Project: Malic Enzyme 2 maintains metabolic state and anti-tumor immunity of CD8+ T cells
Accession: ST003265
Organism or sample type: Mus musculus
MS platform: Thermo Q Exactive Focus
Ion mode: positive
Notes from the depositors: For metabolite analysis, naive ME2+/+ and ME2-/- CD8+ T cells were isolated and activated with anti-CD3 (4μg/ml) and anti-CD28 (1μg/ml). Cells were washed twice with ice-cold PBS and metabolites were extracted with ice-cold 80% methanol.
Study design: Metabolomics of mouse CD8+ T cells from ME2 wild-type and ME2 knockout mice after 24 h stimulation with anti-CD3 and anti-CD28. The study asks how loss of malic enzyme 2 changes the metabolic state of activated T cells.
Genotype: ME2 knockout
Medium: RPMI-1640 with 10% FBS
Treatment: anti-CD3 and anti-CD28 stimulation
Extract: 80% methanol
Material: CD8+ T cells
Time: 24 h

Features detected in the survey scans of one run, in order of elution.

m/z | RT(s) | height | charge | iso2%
70.065 | 658 | 1.8e5 | - | -
216.054 | 658 | 1.8e5 | - | -
234.918 | 658 | 1.8e5 | - | -
268.893 | 658 | 1.1e5 | - | -
74.071 | 659 | 2.7e5 | - | -
118.091 | 659 | 1.1e5 | - | -
99.092 | 660 | 1.2e6 | - | -
204.123 | 660 | 9.4e5 | 1 | -
129.139 | 660 | 1.4e5 | - | -
169.986 | 661 | 1.4e6 | - | -
219.026 | 661 | 1.8e5 | - | -
173.078 | 662 | 1.4e5 | - | -
128.954 | 663 | 1.4e6 | - | -
86.071 | 663 | 1.1e5 | - | -
98.975 | 665 | 1.9e6 | - | -
186.995 | 665 | 1.6e6 | 1 | -
176.139 | 665 | 5.0e5 | - | -
274.910 | 666 | 1.2e5 | - | -
178.086 | 668 | 1.1e5 | - | -
396.395 | 668 | 1.1e5 | - | -
179.035 | 669 | 9.9e5 | - | -
138.968 | 669 | 3.4e5 | - | -
162.009 | 669 | 1.8e5 | - | -
181.033 | 670 | 4.1e5 | - | -
444.380 | 670 | 3.2e5 | 1 | -
141.102 | 670 | 1.6e5 | - | -
388.317 | 670 | 1.6e5 | - | -
244.932 | 671 | 2.2e5 | - | -
162.929 | 671 | 1.1e5 | - | -
187.945 | 672 | 2.4e5 | - | -
140.003 | 673 | 3.3e5 | - | -
140.006 | 674 | 1.2e5 | - | -
98.975 | 675 | 2.2e6 | - | -
125.107 | 675 | 1.2e6 | - | -
420.971 | 675 | 3.3e5 | - | -
404.993 | 675 | 1.4e5 | - | -
158.165 | 676 | 1.4e6 | - | -
182.081 | 677 | 6.6e5 | 1 | -
204.940 | 678 | 2.2e5 | - | -
165.055 | 678 | 2.0e5 | - | -
202.922 | 678 | 1.8e5 | - | -
368.946 | 678 | 1.3e5 | - | -
104.107 | 679 | 1.1e6 | - | -
362.929 | 679 | 1.2e5 | - | -
142.134 | 679 | 2.0e6 | 1 | -
125.107 | 679 | 1.8e6 | 1 | -
426.988 | 679 | 2.2e5 | - | -
445.375 | 679 | 2.1e5 | 1 | -
180.030 | 679 | 1.3e5 | - | -
143.995 | 680 | 3.6e5 | - | -
159.016 | 680 | 2.7e5 | - | -
154.005 | 681 | 3.7e5 | - | -
85.076 | 681 | 3.4e5 | - | -
378.960 | 681 | 1.5e5 | - | -
169.986 | 682 | 1.9e6 | - | -
220.971 | 682 | 6.0e5 | - | -
302.974 | 682 | 4.2e5 | - | -
176.023 | 683 | 4.3e5 | - | -
286.943 | 683 | 1.9e5 | - | -
162.005 | 683 | 1.8e5 | - | -
409.978 | 683 | 1.1e5 | - | -
204.996 | 684 | 5.7e5 | - | -
338.968 | 684 | 5.7e5 | 1 | -
112.978 | 684 | 3.6e5 | - | -
205.086 | 684 | 2.4e5 | - | -
241.049 | 684 | 2.3e5 | - | -
198.044 | 684 | 2.2e5 | - | -
226.988 | 684 | 2.0e5 | - | -
179.994 | 684 | 1.5e5 | - | -
502.974 | 684 | 1.4e5 | - | -
496.956 | 684 | 1.1e5 | - | -
98.975 | 685 | 2.4e6 | 1 | -
200.023 | 685 | 2.0e6 | - | -
148.004 | 685 | 1.9e6 | - | -
158.996 | 685 | 3.1e5 | - | -
309.926 | 685 | 1.7e5 | - | -
199.039 | 686 | 5.7e5 | - | -
375.897 | 686 | 1.5e5 | - | -
351.936 | 686 | 1.3e5 | - | -
181.982 | 686 | 1.3e5 | - | -
291.981 | 686 | 1.2e5 | - | -
196.004 | 686 | 1.1e5 | - | -
104.092 | 687 | 4.0e5 | - | -
285.964 | 688 | 2.2e5 | - | -
196.918 | 688 | 2.1e5 | - | -
237.944 | 688 | 1.9e5 | - | -
416.930 | 688 | 1.5e5 | - | -
304.008 | 688 | 1.3e5 | - | -
522.894 | 688 | 1.2e5 | - | -
311.997 | 688 | 1.1e5 | - | -
222.005 | 689 | 9.0e5 | - | -
318.113 | 689 | 5.4e5 | - | -
218.034 | 689 | 4.1e5 | - | -
327.975 | 689 | 4.0e5 | - | -
209.978 | 689 | 3.5e5 | - | -
222.055 | 689 | 2.5e5 | - | -
203.961 | 689 | 2.2e5 | - | -
275.950 | 689 | 1.8e5 | - | -
189.018 | 689 | 1.8e5 | - | -
340.095 | 689 | 1.8e5 | - | -
